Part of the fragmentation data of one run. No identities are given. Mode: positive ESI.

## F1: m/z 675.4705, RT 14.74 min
265.1880 = 57
349.4075 = 29
387.4110 = 20
405.2981 = 52
431.3584 = 20
449.4088 = 116
461.4671 = 69
497.3768 = 23
515.5112 = 81
603.5462 = 26
621.6459 = 121
639.6137 = 269
657.5021 = 999

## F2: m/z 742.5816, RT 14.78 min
449.4255 = 125
461.4134 = 48
531.1062 = 24
621.5847 = 23
639.5882 = 110
657.5121 = 741
675.4987 = 999
689.5115 = 45

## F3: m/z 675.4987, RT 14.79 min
265.2093 = 60
331.2158 = 27
349.3376 = 27
387.4106 = 22
405.3029 = 48
449.3369 = 134
461.3820 = 85
497.4175 = 23
513.3682 = 26
515.5065 = 80
603.6313 = 46
621.6205 = 132
639.5866 = 311
657.5212 = 999

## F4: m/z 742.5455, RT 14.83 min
407.4487 = 25
449.3745 = 137
461.4407 = 42
639.5848 = 113
657.5583 = 694
675.4820 = 999
689.4822 = 33
707.4362 = 22

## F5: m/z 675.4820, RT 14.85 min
265.2626 = 38
331.3354 = 24
405.3344 = 44
431.3193 = 27
449.3035 = 95
461.4370 = 75
479.5629 = 24
495.4604 = 22
515.4128 = 66
603.5428 = 39
621.6069 = 132
639.5522 = 290
657.5389 = 999

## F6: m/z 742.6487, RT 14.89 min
349.2770 = 20
449.3085 = 128
461.4317 = 48
531.3538 = 23
621.6207 = 20
639.4838 = 103
657.5002 = 684
675.4846 = 999
689.6094 = 32
707.6054 = 22

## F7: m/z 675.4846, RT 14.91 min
265.1511 = 71
349.3632 = 29
405.4531 = 49
447.4670 = 25
449.3854 = 116
461.3714 = 106
515.4104 = 75
621.4876 = 94
639.6236 = 292
657.5182 = 999

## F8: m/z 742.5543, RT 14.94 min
407.4091 = 25
449.3420 = 146
461.4592 = 52
621.5245 = 24
639.5165 = 120
657.4965 = 774
675.4686 = 999
689.4495 = 34
707.4637 = 27

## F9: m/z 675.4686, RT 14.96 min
265.1463 = 57
405.3792 = 54
431.4706 = 28
449.4352 = 89
461.4177 = 90
479.5143 = 21
497.5789 = 31
513.4683 = 21
515.4581 = 56
531.4632 = 20
603.5634 = 31
621.6147 = 150
639.5925 = 297
657.4893 = 999

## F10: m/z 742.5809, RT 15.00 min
449.3295 = 136
461.4329 = 57
621.5170 = 22
639.5958 = 125
657.4888 = 754
675.4750 = 999
689.5565 = 32
707.3891 = 36

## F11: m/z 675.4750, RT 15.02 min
265.2283 = 45
331.2247 = 20
349.2248 = 33
387.3118 = 21
405.3589 = 35
431.4500 = 24
449.4501 = 101
461.3923 = 77
497.5139 = 23
515.5149 = 83
531.3166 = 31
621.5421 = 127
639.6168 = 287
657.6074 = 999

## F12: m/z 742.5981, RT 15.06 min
407.3177 = 22
449.4149 = 146
461.3916 = 54
621.5140 = 23
639.5249 = 121
657.5053 = 727
675.4821 = 999
689.5598 = 25
707.4101 = 29

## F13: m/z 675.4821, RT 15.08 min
265.2018 = 58
349.3358 = 20
405.3912 = 46
431.3832 = 25
447.4746 = 21
449.4382 = 113
461.4756 = 74
497.6085 = 32
513.2665 = 28
515.4061 = 67
603.6391 = 29
621.6120 = 125
639.5615 = 338
657.5428 = 999

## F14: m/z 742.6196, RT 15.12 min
449.4301 = 163
461.4174 = 51
621.5938 = 26
639.4977 = 121
657.5217 = 743
675.5061 = 999
689.5249 = 31
707.5203 = 27

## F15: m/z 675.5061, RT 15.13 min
265.2248 = 48
405.3426 = 51
449.4342 = 128
461.4056 = 110
487.3113 = 29
497.5309 = 21
515.3932 = 72
531.3315 = 22
585.5609 = 20
603.6104 = 20
621.6148 = 133
639.5860 = 335
657.5978 = 999

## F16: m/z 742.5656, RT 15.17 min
449.3383 = 135
461.4583 = 50
621.5021 = 28
639.4689 = 121
657.4826 = 680
675.5015 = 999
689.5873 = 35
707.4000 = 29

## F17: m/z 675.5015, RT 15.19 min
265.2643 = 49
349.2261 = 28
387.2318 = 21
405.3301 = 44
449.3442 = 100
461.4194 = 68
495.5656 = 21
497.2827 = 29
513.3101 = 21
515.4606 = 57
621.6054 = 102
639.5677 = 311
657.5278 = 999

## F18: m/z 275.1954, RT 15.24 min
118.9836 = 100
130.9063 = 103
132.9771 = 151
144.9503 = 190
147.0753 = 247
157.0586 = 179
159.0192 = 347
161.0545 = 113
173.1227 = 254
183.1075 = 133
187.0934 = 102
197.1133 = 98
215.1217 = 98
219.0752 = 93
229.2562 = 205
239.2067 = 419
247.2840 = 148
257.1887 = 999

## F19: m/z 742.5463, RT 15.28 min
449.3563 = 127
461.4659 = 33
621.4108 = 21
639.5200 = 111
657.4990 = 657
675.4863 = 999
689.4848 = 36
707.3113 = 26

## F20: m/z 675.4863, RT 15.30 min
265.1843 = 54
349.2645 = 23
405.2950 = 40
407.4211 = 20
449.3155 = 120
461.3950 = 61
497.4844 = 24
515.4125 = 57
603.6019 = 37
621.5694 = 108
639.6158 = 309
657.5115 = 999

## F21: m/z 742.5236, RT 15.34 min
449.3913 = 132
461.4365 = 49
621.5770 = 27
639.5099 = 99
657.5214 = 718
675.4819 = 999
689.5010 = 35
707.3367 = 28

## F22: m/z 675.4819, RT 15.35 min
265.2225 = 65
405.3431 = 45
449.3961 = 111
461.4192 = 70
487.4528 = 24
497.4340 = 21
513.4454 = 29
515.5322 = 59
603.4890 = 26
621.6021 = 104
639.5253 = 300
657.5020 = 999

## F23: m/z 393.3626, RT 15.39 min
116.9710 = 99
133.0174 = 23
147.0766 = 75
148.9136 = 24
159.1066 = 28
161.0794 = 99
173.0532 = 24
175.1158 = 69
185.0903 = 32
231.1895 = 71
241.2434 = 509
259.1819 = 999
260.2464 = 35
297.3041 = 26
315.2844 = 165
333.2682 = 309
375.3158 = 758
376.3786 = 33

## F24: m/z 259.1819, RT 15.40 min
119.0075 = 56
132.9832 = 106
135.0919 = 38
144.9524 = 57
146.9960 = 217
148.9599 = 49
157.1171 = 36
159.1006 = 83
161.0515 = 213
163.1023 = 36
171.0226 = 45
173.0952 = 69
175.1425 = 145
185.0200 = 82
199.1402 = 39
215.2032 = 43
231.2689 = 138
241.2205 = 999

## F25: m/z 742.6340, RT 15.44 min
449.2927 = 139
461.3949 = 47
621.5147 = 26
639.5325 = 94
657.5825 = 687
675.4813 = 999
689.4334 = 26
707.3564 = 25

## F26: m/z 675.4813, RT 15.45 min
265.1161 = 44
405.3486 = 38
431.3825 = 27
449.2452 = 102
461.3827 = 80
513.4446 = 20
515.3961 = 57
603.4688 = 32
621.6032 = 101
639.5349 = 281
657.5120 = 999

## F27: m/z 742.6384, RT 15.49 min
449.4440 = 138
461.4500 = 37
621.4782 = 23
639.6152 = 120
657.5052 = 698
675.4782 = 999
689.4941 = 37
707.3246 = 24

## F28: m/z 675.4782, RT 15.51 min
265.1706 = 55
331.3997 = 22
349.3132 = 31
387.3128 = 25
405.3290 = 28
431.2894 = 29
449.4220 = 157
461.3610 = 74
487.4206 = 24
515.4728 = 86
603.4608 = 28
621.5538 = 116
639.5118 = 329
657.5257 = 999

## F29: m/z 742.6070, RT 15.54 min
449.4221 = 137
461.4521 = 46
639.6273 = 103
657.4782 = 695
675.5076 = 999
689.5424 = 36
707.3135 = 28

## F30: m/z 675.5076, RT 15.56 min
265.2130 = 34
405.2419 = 57
431.2321 = 22
449.3230 = 93
461.4545 = 78
497.4695 = 26
513.5331 = 21
515.5050 = 53
603.5385 = 40
621.6136 = 139
639.5615 = 300
657.6140 = 999

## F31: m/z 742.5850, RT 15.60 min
449.4214 = 135
461.4390 = 45
531.3528 = 21
621.5090 = 29
639.5898 = 105
657.5014 = 660
675.5157 = 999
689.3279 = 29
707.2792 = 30

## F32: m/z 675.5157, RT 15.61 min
265.1735 = 42
349.3035 = 24
387.2432 = 30
405.3079 = 42
431.3939 = 21
449.4182 = 125
461.4413 = 73
497.3913 = 28
513.4137 = 35
515.4994 = 61
603.5835 = 53
621.5838 = 121
639.4641 = 305
657.6066 = 999

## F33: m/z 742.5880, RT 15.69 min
449.4141 = 122
461.4785 = 43
621.5140 = 26
639.5856 = 93
657.5351 = 675
675.5278 = 999
689.5933 = 32
707.3106 = 30

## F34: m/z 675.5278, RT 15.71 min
265.1726 = 50
331.4013 = 20
405.4250 = 47
449.3322 = 125
461.4277 = 66
513.4653 = 33
515.5230 = 73
603.6512 = 39
621.6080 = 96
639.5474 = 290
657.5839 = 999

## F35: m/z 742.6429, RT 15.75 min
449.3640 = 123
461.4183 = 38
621.6317 = 21
639.5317 = 109
657.4724 = 699
675.4825 = 999
689.5117 = 40
707.5832 = 21

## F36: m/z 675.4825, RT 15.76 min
265.1831 = 40
349.3803 = 22
405.3480 = 41
449.4201 = 137
461.4578 = 76
497.4037 = 24
513.4566 = 29
515.4672 = 77
603.6100 = 49
621.5217 = 144
639.4982 = 373
657.5229 = 999

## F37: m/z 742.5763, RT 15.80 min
449.3461 = 128
461.4583 = 43
621.6309 = 22
639.5733 = 107
657.5203 = 738
675.5059 = 999
689.5435 = 29
707.5448 = 30

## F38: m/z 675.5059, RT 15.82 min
265.1819 = 46
349.3297 = 25
405.2131 = 54
431.3353 = 20
449.4286 = 120
461.4406 = 88
487.5428 = 23
497.5276 = 20
513.4995 = 20
515.4573 = 68
603.6289 = 37
621.6169 = 128
639.5144 = 312
657.5505 = 999

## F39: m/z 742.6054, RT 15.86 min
449.3297 = 120
461.3756 = 41
639.5959 = 113
657.5096 = 672
675.4972 = 999
689.5035 = 37

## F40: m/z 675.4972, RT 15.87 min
265.2092 = 44
387.3726 = 29
405.4103 = 48
449.4297 = 92
461.4359 = 81
479.3920 = 22
497.3721 = 22
513.3904 = 21
515.4040 = 58
603.6345 = 20
621.5781 = 107
639.5449 = 345
657.5061 = 999

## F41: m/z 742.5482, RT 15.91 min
449.3015 = 119
461.4070 = 42
621.5547 = 24
639.5930 = 96
657.4771 = 681
675.4835 = 999
689.4427 = 37
707.4472 = 26

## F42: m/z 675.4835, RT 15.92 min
265.1698 = 50
331.3644 = 21
405.3697 = 31
449.3063 = 106
461.4963 = 72
515.4786 = 47
603.6183 = 36
621.6234 = 103
639.4984 = 270
657.6387 = 999

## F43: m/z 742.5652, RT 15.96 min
449.3281 = 111
461.4107 = 36
639.4909 = 102
657.5711 = 666
675.5048 = 999
689.4626 = 38
707.2910 = 32

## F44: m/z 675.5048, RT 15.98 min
265.1468 = 44
405.3947 = 50
431.3169 = 24
449.3187 = 125
461.4442 = 68
479.4158 = 23
487.4617 = 21
497.3884 = 31
515.5038 = 88
603.5952 = 33
621.5676 = 112
639.5443 = 308
657.5057 = 999

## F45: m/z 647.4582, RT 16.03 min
219.1439 = 78
221.0124 = 76
233.1496 = 113
235.1738 = 105
255.2400 = 71
261.2472 = 65
265.1870 = 73
277.2680 = 999
299.2995 = 130
303.3047 = 77
309.2550 = 148
321.3430 = 353
343.3225 = 100
403.4146 = 93
447.3151 = 124
535.5045 = 520
559.4196 = 115
603.5426 = 219

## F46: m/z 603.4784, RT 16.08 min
209.1221 = 87
221.0694 = 106
233.1790 = 287
235.1477 = 138
255.0448 = 82
259.3232 = 105
265.1107 = 179
275.2505 = 88
277.2791 = 878
279.1104 = 116
299.2018 = 194
303.3270 = 181
321.2197 = 530
403.3889 = 195
447.2482 = 107
491.4292 = 999
515.3405 = 175
559.3852 = 319

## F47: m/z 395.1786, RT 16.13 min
157.0545 = 59
175.0107 = 445
193.1323 = 78
215.1852 = 113
217.0053 = 120
233.1785 = 223
235.1274 = 603
251.0786 = 24
257.1622 = 30
275.1261 = 285
293.2424 = 999
335.2637 = 385
353.0836 = 177

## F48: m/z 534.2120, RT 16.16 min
175.0938 = 50
215.1084 = 67
216.9998 = 45
233.1720 = 21
235.1611 = 42
275.1810 = 22
276.9300 = 29
293.1722 = 64
335.2165 = 40
352.9499 = 23
395.1626 = 999
397.0896 = 38
398.8373 = 33
415.2405 = 30
457.1769 = 169
516.4124 = 173
517.4258 = 39

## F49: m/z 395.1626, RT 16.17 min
157.0769 = 47
175.0021 = 375
193.0715 = 68
215.1780 = 112
217.0092 = 107
233.1451 = 272
235.1660 = 625
257.2171 = 38
275.2359 = 318
293.1163 = 999
335.2028 = 359
353.0934 = 144

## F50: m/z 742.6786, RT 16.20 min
449.3403 = 134
461.4564 = 43
621.6859 = 27
639.5152 = 126
657.4768 = 711
675.4831 = 999
689.4802 = 31
707.4997 = 26

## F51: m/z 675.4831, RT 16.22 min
265.2084 = 57
387.4311 = 24
405.3562 = 53
449.4275 = 141
461.4502 = 93
479.4437 = 28
515.4703 = 73
603.4530 = 34
621.6224 = 118
639.5790 = 358
657.5837 = 999

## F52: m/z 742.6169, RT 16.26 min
349.3350 = 24
407.4093 = 22
449.2885 = 140
461.3839 = 48
621.5948 = 22
639.4701 = 120
657.5113 = 729
675.4728 = 999
689.5590 = 33
707.4265 = 21

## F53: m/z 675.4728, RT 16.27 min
265.1595 = 38
331.2071 = 26
349.3090 = 23
387.2662 = 36
405.2763 = 54
431.3324 = 21
449.3693 = 120
461.3897 = 95
515.4757 = 85
603.6091 = 32
621.5200 = 127
639.5788 = 263
657.5961 = 999

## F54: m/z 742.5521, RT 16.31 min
449.3289 = 134
461.4150 = 52
639.5272 = 113
657.4783 = 726
675.4876 = 999
689.5352 = 32
707.3207 = 22

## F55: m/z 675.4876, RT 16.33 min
265.2270 = 54
405.3146 = 41
449.3569 = 101
461.3233 = 78
513.4921 = 27
515.4200 = 73
603.4449 = 32
621.5231 = 96
639.6072 = 270
657.5964 = 999

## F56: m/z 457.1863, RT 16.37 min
141.0029 = 62
142.0080 = 121
157.0056 = 760
173.0416 = 73
175.0589 = 154
187.0848 = 184
197.0566 = 126
215.0849 = 999
217.0663 = 277
233.1126 = 234
275.1229 = 712
279.1059 = 96
293.1724 = 134
335.1609 = 150
337.1847 = 538
339.2392 = 69
397.2355 = 387
415.1306 = 116

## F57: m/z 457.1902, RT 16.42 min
141.9757 = 83
156.9661 = 674
173.0265 = 84
175.0452 = 173
187.0541 = 176
197.0682 = 96
215.1051 = 999
216.9242 = 335
233.0960 = 172
275.2344 = 686
279.1536 = 111
293.1932 = 149
319.2359 = 50
335.1108 = 172
337.1683 = 489
355.2089 = 108
397.2471 = 481
415.3352 = 132

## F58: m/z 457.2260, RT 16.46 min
140.9498 = 62
141.9272 = 160
157.0637 = 771
173.0898 = 83
175.0408 = 198
187.0443 = 183
197.1737 = 119
215.1223 = 999
216.9365 = 386
233.0990 = 234
275.2369 = 678
279.1955 = 95
293.2643 = 130
319.3104 = 73
335.2109 = 224
337.1844 = 509
397.2421 = 513
415.1829 = 160

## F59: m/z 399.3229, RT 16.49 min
144.9702 = 25
158.9810 = 378
173.0744 = 20
175.1026 = 137
177.0112 = 70
189.1400 = 47
199.1355 = 106
217.0715 = 999
235.1852 = 94
277.1487 = 431
281.1807 = 47
321.1475 = 22
339.2673 = 85
357.0946 = 26

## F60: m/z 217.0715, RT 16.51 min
104.9228 = 62
108.9141 = 47
118.9881 = 41
120.9750 = 42
130.9013 = 122
133.0630 = 73
136.9194 = 53
142.9356 = 37
145.0912 = 54
147.0355 = 192
157.0207 = 152
158.9813 = 189
160.9553 = 268
171.0648 = 53
173.0781 = 330
175.0556 = 857
189.1088 = 406
199.0706 = 999

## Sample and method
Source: Celastrus orbiculatus
MS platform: Thermo LTQ
Data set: 20200424 Celastrace orbiculatus CBNU
